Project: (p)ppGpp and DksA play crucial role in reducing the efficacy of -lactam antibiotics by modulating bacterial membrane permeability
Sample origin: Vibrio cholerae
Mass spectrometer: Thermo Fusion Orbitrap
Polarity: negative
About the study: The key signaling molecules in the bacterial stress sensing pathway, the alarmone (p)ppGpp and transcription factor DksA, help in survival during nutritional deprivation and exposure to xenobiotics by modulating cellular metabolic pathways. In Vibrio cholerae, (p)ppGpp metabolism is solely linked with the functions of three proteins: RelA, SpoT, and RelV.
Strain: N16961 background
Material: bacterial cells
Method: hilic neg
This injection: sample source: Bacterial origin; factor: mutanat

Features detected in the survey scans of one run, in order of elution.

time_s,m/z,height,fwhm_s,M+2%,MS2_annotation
5,132.8677,2.3e5,12,-,
5,134.8647,1.2e5,12,-,
5,134.8659,7.5e4,15,-,
14,160.8419,2.2e5,39,99,
14,164.8360,7.2e4,37,-,
49,116.9284,1.4e5,14,-,
51,666.0601,1.3e6,7,10,
51,664.0658,6.5e4,7,-,
53,321.2106,3.0e5,7,4,C16H33O4S-
53,421.2266,2.6e5,7,3,C20H37O7S-
53,197.8079,1.0e5,5,-,
53,391.1563,9.7e4,5,-,
53,195.8108,8.2e4,5,-,
53,339.0806,7.3e4,5,-,
53,377.1406,6.2e4,5,-,
55,293.1794,1.7e7,7,5,
55,265.1481,1.5e7,7,4,C12H26O4S [M-H]-
55,325.1843,5.8e6,9,5,
55,339.1999,3.4e6,7,4,
55,485.2826,1.7e6,9,5,
55,309.1743,1.4e6,7,-,
55,337.2055,1.2e6,7,-,
55,473.2826,1.1e6,7,4,C28H42O4P-
55,381.2316,5.2e5,7,-,
55,353.2004,4.6e5,9,5,
55,425.2579,2.2e5,9,-,
55,469.2840,8.2e4,7,-,
55,363.1249,7.6e4,7,-,
55,353.2154,7.3e4,7,-,
55,279.1638,6.8e4,7,-,
55,587.3659,6.4e4,5,-,
56,311.1688,5.5e6,7,4,C17H27O3S-
56,297.1529,1.9e6,7,4,C16H25O3S-
56,397.2265,1.4e5,7,-,
58,719.4869,1.1e7,9,10,PG 32:1; C38H73O10P [M-H]-
58,745.5026,4.7e6,7,11,PG 34:2; C40H75O10P [M-H]-
58,275.1688,2.0e5,7,-,C14H27O3S-
58,773.5339,1.6e5,7,-,PG 36:2; C42H79O10P [M-H]-
58,339.2540,7.8e4,7,-,
58,759.5186,6.6e4,7,-,
60,717.4718,3.9e6,9,-,PG 32:2; C38H71O10P [M-H]-
60,693.4716,1.4e6,7,8,
60,691.4559,1.0e6,7,-,PG 30:1; C36H69O10P [M-H]-
60,665.4405,1.4e5,7,-,PG 28:0; C34H67O10P [M-H]-
60,689.4403,9.1e4,7,-,
60,735.4825,7.9e4,9,-,
60,817.4646,7.1e4,9,-,
60,250.1450,6.0e4,9,-,
62,351.2906,4.1e5,7,-,C22H39O3-
62,323.2593,3.6e5,7,-,C20H35O3-
62,485.0689,8.6e4,7,-,
62,588.4386,7.4e4,7,-,
63,253.2175,2.8e7,7,-,
63,255.2330,1.8e7,7,1,
63,281.2488,6.9e6,7,-,
63,283.2643,5.5e6,7,2,
63,112.9854,2.8e6,9,-,
63,390.2399,8.1e5,7,2,
63,126.9048,6.3e5,7,-,
63,630.4860,5.4e5,7,-,
63,251.2019,5.3e5,7,-,
63,241.2174,3.1e5,7,-,
63,68.9955,2.9e5,7,-,
63,443.2475,2.5e5,7,-,C23H39O6S-
63,353.2100,1.7e5,5,-,
63,279.2331,1.6e5,7,-,
63,269.2487,1.6e5,7,-,
63,658.5172,1.4e5,5,-,
63,239.1289,1.4e5,7,-,
63,337.1787,1.2e5,7,-,
63,267.2331,1.1e5,7,-,
63,295.2279,1.0e5,9,-,
63,295.2644,9.8e4,7,-,
63,299.2228,7.5e4,9,-,
63,301.2385,7.5e4,7,-,
65,227.2017,4.2e7,7,1,
65,374.2450,3.0e7,9,2,C21H32N3O3-
65,434.2661,2.9e7,9,3,
65,389.2909,7.2e6,7,3,C21H41O6-
65,420.2505,6.0e6,9,2,
65,417.3223,3.8e6,7,3,C23H45O6-
65,269.2123,3.6e6,7,-,
65,410.2217,1.9e6,9,31,
65,602.4539,1.9e6,7,6,
65,417.2509,1.9e6,9,3,
65,225.1862,1.1e6,7,-,C14H25O2-
65,375.2749,8.6e5,7,-,
65,628.4696,7.9e5,7,-,
65,365.2466,5.4e5,5,36,
65,403.3066,5.4e5,7,-,
65,325.1788,5.2e5,7,-,
65,271.2280,4.9e5,7,-,
65,297.2436,4.1e5,9,-,
65,329.0470,3.3e5,7,-,
65,393.2778,3.2e5,7,39,
65,361.1874,2.9e5,5,-,
65,351.1944,2.8e5,7,-,
65,543.2965,2.8e5,7,-,
65,301.1662,2.6e5,7,-,
65,372.2757,2.5e5,7,-,
65,213.1861,2.2e5,7,-,
65,233.1547,2.1e5,7,-,
65,313.0786,2.0e5,9,-,
65,400.3070,1.8e5,7,-,
65,311.1632,1.7e5,5,-,
65,223.1705,1.5e5,5,-,
65,347.1716,1.4e5,5,-,
65,297.0473,9.8e4,11,-,
65,211.1341,9.2e4,7,-,
65,267.1967,8.5e4,7,-,
65,273.2073,8.5e4,7,-,
65,277.1811,8.4e4,9,-,
65,239.2018,7.1e4,7,-,
65,205.1598,7.0e4,9,-,
65,299.2018,6.2e4,5,-,
65,408.2063,6.1e4,7,-,
67,473.2181,6.3e6,7,4,
67,197.1547,1.8e6,7,-,
67,239.0597,1.1e6,7,-,C8H15O6S-
67,199.1703,1.0e6,7,-,
67,459.2025,8.9e5,5,-,
67,241.1810,6.9e5,7,-,
67,137.0243,5.6e5,7,-,C7H5O3-
67,223.0285,3.7e5,9,9,
67,785.4742,3.5e5,7,25,
67,449.1736,3.4e5,5,29,
67,749.4975,3.2e5,7,-,
67,456.2028,3.1e5,5,-,
67,243.1967,2.3e5,7,-,
67,330.2652,2.1e5,5,-,
67,361.2599,2.0e5,7,-,
67,358.2965,1.6e5,7,-,
67,809.5186,1.5e5,7,-,
67,240.0593,1.4e5,7,-,
67,299.2593,1.2e5,12,-,
67,241.0566,1.1e5,7,-,
67,247.0440,1.0e5,7,-,
67,515.2652,1.0e5,7,-,
67,384.3120,9.8e4,7,-,
67,642.4100,7.5e4,9,-,
67,559.2913,6.7e4,7,-,
67,185.1546,6.3e4,5,-,
67,195.1391,5.8e4,9,-,
69,215.1653,3.4e5,9,-,
69,171.1390,2.6e5,5,-,
69,270.2077,1.6e5,7,-,
69,169.1233,1.1e5,7,-,
69,179.0713,1.1e5,7,-,
69,152.0352,9.0e4,11,-,
69,108.9018,8.2e4,12,-,
69,575.2863,7.4e4,9,-,
69,529.2446,6.2e4,7,-,
70,165.0407,6.6e5,7,-,
70,437.2405,5.2e5,7,-,
70,213.1496,4.0e5,7,-,C12H21O3-
70,183.1026,3.8e5,7,-,C10H15O3-
70,151.0399,3.7e5,7,-,
70,157.1233,3.4e5,7,-,
70,233.0463,2.5e5,5,-,
70,225.0621,1.9e5,11,-,
70,110.9578,1.5e5,7,-,
70,163.0399,1.2e5,7,-,
70,267.1140,9.1e4,5,-,
70,489.2130,8.9e4,7,-,
70,139.1127,8.3e4,7,-,
70,166.0403,6.7e4,11,-,
72,481.2574,1.7e6,9,-,LPG 16:1; C22H43O9P [M-H]-
72,129.0555,1.5e6,9,-,
72,483.2729,1.3e6,7,-,
72,121.0293,7.6e5,7,-,
72,509.2885,5.4e5,7,-,
72,162.9398,2.6e5,7,-,
72,253.1447,2.2e5,7,-,
72,144.0453,2.2e5,7,-,
72,146.9658,2.0e5,7,-,
72,134.8945,1.9e5,9,-,
72,163.0763,1.8e5,7,-,
72,197.8079,1.6e5,7,-,
72,195.8108,1.2e5,7,-,
72,135.9208,1.1e5,7,-,
72,199.8050,7.4e4,7,-,
72,445.1870,6.0e4,7,-,
72,136.8915,5.9e4,9,-,
74,115.0035,2.7e5,9,-,
74,187.1339,1.1e5,7,-,
74,455.2418,7.8e4,7,-,
76,285.1263,1.2e5,7,-,
76,129.0919,7.1e4,9,-,
78,688.4924,2.8e6,7,9,
78,714.5082,2.1e6,9,-,PE 34:2; C39H74NO8P [M-H]-
78,686.4770,2.0e6,9,-,
78,115.0399,8.2e5,7,-,
78,171.1026,2.1e5,7,-,C9H15O3-
78,179.0349,8.2e4,5,-,
78,149.0607,7.1e4,7,-,
78,145.0869,6.1e4,5,-,
79,450.2629,2.0e6,5,-,LPE 16:1; C21H42NO7P [M-H]-
79,452.2784,1.2e6,5,-,
79,422.3278,9.0e5,5,-,
79,478.2941,7.2e5,5,-,LPE 18:1; C23H46NO7P [M-H]-
